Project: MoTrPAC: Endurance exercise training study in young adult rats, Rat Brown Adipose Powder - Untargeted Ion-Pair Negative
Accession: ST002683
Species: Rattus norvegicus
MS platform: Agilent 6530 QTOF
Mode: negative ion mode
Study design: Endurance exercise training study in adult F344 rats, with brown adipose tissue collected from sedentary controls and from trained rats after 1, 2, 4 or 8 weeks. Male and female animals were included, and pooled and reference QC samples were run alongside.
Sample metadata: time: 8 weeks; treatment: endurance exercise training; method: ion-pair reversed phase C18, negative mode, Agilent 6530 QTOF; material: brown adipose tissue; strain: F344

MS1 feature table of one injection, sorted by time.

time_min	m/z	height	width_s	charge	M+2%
7.74	358.952	3.5e3	8	-	-
7.74	546.989	2.6e3	9	-	-
7.74	407.018	2.5e3	5	-	-
7.74	343.032	2.5e3	14	-	-
7.74	237.951	2.2e3	13	-	-
7.74	536.177	2.1e3	12	-	-
7.74	343.969	2.1e3	15	-	-
7.75	219.978	4.5e3	18	-	-
7.75	438.992	2.9e3	15	-	-
7.75	215.921	2.1e3	11	-	-
7.75	465.987	2.1e3	16	-	-
7.77	341.023	5.2e3	6	-	-
7.77	363.007	3.8e3	6	-	-
7.79	259.023	6.9e3	7	-	-
7.79	343.999	4.0e3	8	-	-
7.79	282.959	3.0e3	19	-	-
7.79	451.002	2.9e3	9	-	-
7.80	200.955	3.6e3	7	-	-
7.80	429.017	2.2e3	19	-	-
7.82	360.972	4.7e3	6	-	-
7.82	168.991	4.3e3	7	-	-
7.82	253.968	3.8e3	6	-	-
7.82	512.973	2.4e3	19	-	-
7.82	348.963	2.1e3	5	-	-
7.84	96.970	6.7e3	10	-	-
7.84	338.989	3.4e3	7	-	-
7.87	583.058	6.3e3	7	-	-
7.87	511.037	5.0e3	6	1	-
7.87	685.012	3.2e3	7	-	-
7.87	599.988	3.1e3	7	-	-
7.87	268.916	2.4e3	5	-	-
7.87	161.914	2.2e3	10	-	-
7.88	515.008	1.1e4	6	-	-
7.88	839.042	9.4e3	4	1	-
7.88	423.971	7.2e3	7	-	-
7.88	492.984	6.9e3	7	-	-
7.88	429.988	6.0e3	7	-	-
7.88	861.026	5.4e3	5	1	-
7.88	1163.080	4.4e3	5	1	-
7.88	1185.056	4.3e3	5	1	-
7.88	302.004	3.1e3	7	-	-
7.88	481.017	2.9e3	6	-	-
7.88	449.058	2.9e3	5	-	-
7.88	524.982	2.8e3	7	-	-
7.88	483.992	2.5e3	4	-	-
7.88	706.992	2.4e3	8	-	-
7.88	946.006	2.1e3	7	-	-
7.90	427.014	8.3e3	7	1	-
7.90	386.024	6.0e3	5	-	-
7.90	1009.049	5.1e3	6	1	-
7.90	503.000	4.8e3	7	-	-
7.90	438.970	4.7e3	6	-	-
7.90	748.008	4.7e3	6	1	-
7.90	691.028	4.6e3	6	1	-
7.90	553.048	4.4e3	7	-	-
7.90	441.946	3.6e3	6	-	-
7.90	661.083	3.6e3	5	-	-
7.90	1100.042	3.6e3	6	1	-
7.90	1031.028	3.1e3	6	1	-
7.90	280.023	2.8e3	6	-	-
7.90	509.016	2.8e3	6	-	-
7.90	745.032	2.5e3	6	-	-
7.90	442.985	2.5e3	5	-	-
7.90	769.989	2.4e3	9	1	-
7.90	520.973	2.2e3	5	-	-
7.90	523.947	2.2e3	6	-	-
7.92	754.024	1.2e4	6	1	-
7.92	486.966	5.3e3	7	-	-
7.92	1094.026	3.3e3	5	-	-
7.92	832.986	2.9e3	5	-	-
7.92	505.976	2.8e3	6	-	-
7.92	767.022	2.0e3	6	-	-
7.98	708.020	3.7e3	4	1	-
7.98	1041.032	2.3e3	4	-	-
8.00	434.041	3.8e3	7	-	-
8.00	1019.051	3.7e3	4	1	-
8.00	1034.061	3.6e3	6	-	-
8.00	801.990	3.2e3	7	1	-
8.00	1056.041	3.0e3	5	1	-
8.00	795.974	2.9e3	6	1	-
8.00	1049.073	2.4e3	5	-	-
8.02	410.007	1.1e4	8	-	-
8.02	1102.032	9.2e3	6	1	21
8.02	1065.041	8.9e3	5	-	-
8.02	446.935	6.5e3	7	-	-
8.02	368.996	6.2e3	7	-	-
8.02	444.982	4.7e3	7	1	-
8.02	517.000	4.2e3	6	-	-
8.02	447.949	3.7e3	6	-	-
8.02	1087.021	3.4e3	7	-	-
8.02	219.963	3.1e3	7	-	-
8.02	782.064	2.8e3	6	-	-
8.02	298.986	2.7e3	7	-	-
8.02	516.959	2.6e3	7	-	-
8.02	1069.062	2.5e3	5	2	-
8.02	141.007	2.4e3	7	-	-
8.02	78.954	2.2e3	7	-	-
8.03	1117.041	1.1e4	6	1	17
8.03	979.948	1.1e4	10	1	9
8.03	1065.575	3.7e3	4	-	-
8.03	1073.580	3.4e3	5	-	-
8.03	902.555	3.2e3	5	2	-
8.03	1076.565	3.0e3	5	2	-
8.03	577.019	2.5e3	6	-	-
8.03	754.008	2.4e3	6	-	-
8.03	1058.573	2.4e3	4	-	-
8.03	895.050	2.3e3	6	-	-
8.03	891.565	2.1e3	4	-	-
8.03	1087.553	2.1e3	4	-	-
8.05	384.006	9.7e3	6	1	-
8.05	817.000	7.9e3	8	-	-
8.05	810.983	5.4e3	6	1	-
8.05	1111.056	5.1e3	5	1	-
8.05	1132.050	5.1e3	5	-	-
8.05	461.944	4.9e3	6	-	-
8.05	459.988	4.5e3	6	1	-
8.05	462.960	3.4e3	5	-	-
8.05	910.060	2.8e3	5	2	-
8.05	1133.034	2.6e3	5	1	-
8.05	1084.069	2.5e3	5	2	-
8.05	143.981	2.4e3	7	-	-
8.05	466.002	2.3e3	7	-	-
8.07	832.009	5.5e3	8	-	-
8.07	825.992	3.2e3	5	1	-
8.07	817.994	2.6e3	5	-	-
8.07	531.969	2.4e3	6	-	-
8.07	468.979	2.2e3	6	-	-
8.12	532.008	2.9e3	13	-	-
8.12	525.988	2.3e3	7	-	-
8.13	214.182	3.4e3	19	-	-
8.13	383.984	2.7e3	24	-	-
8.15	141.017	2.5e3	23	-	-
8.15	143.991	2.4e3	24	-	-
8.17	217.003	5.1e3	23	-	-
8.17	115.921	2.0e3	7	-	-
8.18	161.914	4.0e3	17	-	-
8.18	222.952	2.1e3	23	-	-
8.27	301.980	2.2e3	19	-	-
8.33	134.048	3.3e3	6	-	-
8.33	299.006	3.0e3	23	-	-
8.33	356.104	2.5e3	5	1	-
8.33	643.249	2.0e3	9	-	-
8.37	434.072	5.8e3	6	1	-
8.37	225.927	4.2e3	22	-	-
8.38	116.929	3.2e3	13	-	-
8.38	354.135	2.4e3	5	-	-
8.40	219.978	3.5e3	23	-	-
8.45	420.042	3.3e3	4	-	-
8.47	321.049	3.1e3	5	-	-
8.48	682.127	1.0e4	5	1	-
8.48	680.112	8.0e3	5	1	-
8.50	1027.173	6.2e3	5	1	-
8.50	709.118	5.0e3	13	-	-
8.50	668.113	4.5e3	4	1	-
8.50	1029.190	4.1e3	4	-	-
8.50	816.044	3.1e3	12	-	-
8.52	361.075	8.7e3	8	-	-
8.52	707.136	7.0e3	7	-	-
8.52	461.996	4.4e3	10	-	-
8.52	813.073	3.7e3	11	1	-
8.52	360.072	3.6e3	7	-	-
8.52	1070.151	3.3e3	7	2	-
8.52	1098.101	2.7e3	8	-	-
8.52	464.973	2.7e3	12	-	-
8.52	1054.199	2.6e3	6	-	-
8.52	529.003	2.5e3	15	-	-
8.52	900.124	2.4e3	9	-	-
8.52	1077.183	2.2e3	8	-	-
8.52	1162.087	2.1e3	9	-	-
8.52	576.074	2.0e3	8	-	-
8.53	1055.199	9.8e3	7	-	-
8.53	1062.666	7.2e3	7	1	-
8.53	1056.189	5.8e3	9	-	-
8.53	59.959	5.7e3	5	-	-
8.53	368.038	5.6e3	10	1	-
8.53	1096.102	5.0e3	8	-	-
8.53	1073.156	3.9e3	8	2	-
8.53	59.880	3.8e3	5	-	-
8.53	1059.157	3.4e3	7	2	-
8.53	666.109	3.1e3	5	-	-
8.53	888.632	3.1e3	7	2	-
8.53	885.626	3.0e3	7	2	-
8.53	96.970	2.9e3	8	-	-
8.53	60.038	2.8e3	4	-	-
8.53	59.801	2.8e3	5	-	-
8.53	60.116	2.6e3	5	-	-
8.53	61.063	2.4e3	5	-	-
8.53	80.507	2.4e3	4	-	-
8.53	62.334	2.3e3	5	-	-
8.53	80.566	2.2e3	4	-	-
8.53	64.584	2.1e3	5	-	-
8.55	793.045	7.1e3	7	-	-
8.55	300.107	5.9e3	7	-	-
8.55	78.960	5.7e3	8	-	-
8.55	447.986	5.1e3	8	-	-
8.55	731.078	4.1e3	9	-	-
8.55	443.986	3.8e3	8	-	-
8.55	211.002	3.8e3	13	-	-
8.55	61.617	3.5e3	5	-	-
8.55	459.196	3.4e3	5	-	-
